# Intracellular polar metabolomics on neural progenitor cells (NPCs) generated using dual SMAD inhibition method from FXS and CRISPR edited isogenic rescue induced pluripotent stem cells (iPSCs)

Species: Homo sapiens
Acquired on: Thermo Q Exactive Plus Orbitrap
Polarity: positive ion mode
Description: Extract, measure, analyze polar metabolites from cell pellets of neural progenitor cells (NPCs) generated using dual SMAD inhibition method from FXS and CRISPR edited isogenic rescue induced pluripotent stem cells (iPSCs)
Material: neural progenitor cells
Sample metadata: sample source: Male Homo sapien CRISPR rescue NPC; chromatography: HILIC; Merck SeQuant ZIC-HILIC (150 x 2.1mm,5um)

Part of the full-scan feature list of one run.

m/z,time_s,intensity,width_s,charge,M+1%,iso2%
316.190,395,1.2e5,24,-,-,-
236.113,395,7.8e4,39,-,-,-
209.149,395,7.6e4,26,-,-,-
103.123,395,6.1e4,19,-,-,-
158.129,396,3.2e5,87,-,-,-
125.107,396,1.9e5,105,-,-,-
306.080,396,1.6e5,9,-,-,-
239.248,396,8.6e4,41,-,-,-
116.057,398,6.2e5,13,-,-,-
268.118,398,3.0e5,68,-,-,-
235.080,398,1.8e5,27,-,-,-
119.083,398,1.8e5,67,-,-,-
161.128,398,1.4e5,29,-,-,-
206.129,398,1.3e5,63,-,-,-
208.133,398,1.2e5,103,-,-,-
222.116,398,9.7e4,16,-,-,-
192.138,398,9.3e4,34,-,-,-
209.128,398,9.3e4,19,-,-,-
122.060,398,9.3e4,51,-,-,-
240.123,398,7.0e4,10,-,-,-
221.186,398,6.9e4,28,-,-,-
116.080,399,5.8e5,7,-,-,-
144.113,399,3.8e5,78,-,-,-
220.093,399,3.5e5,20,-,-,-
255.155,399,2.7e5,26,-,-,-
449.169,399,1.0e5,11,-,-,-
270.097,399,9.7e4,21,-,-,-
135.055,399,9.6e4,11,-,-,-
164.057,399,7.3e4,11,-,-,-
89.072,399,6.7e4,11,-,-,-
160.034,401,5.8e5,18,-,-,-
283.132,401,4.3e5,10,-,-,-
390.148,401,2.8e5,11,-,-,-
378.132,401,2.4e5,17,-,-,-
252.048,401,2.2e5,26,-,-,-
275.101,401,1.9e5,11,-,-,-
208.097,401,1.6e5,44,-,-,-
310.107,401,1.6e5,13,-,-,-
372.319,401,1.3e5,51,-,-,-
155.137,401,1.0e5,14,-,-,-
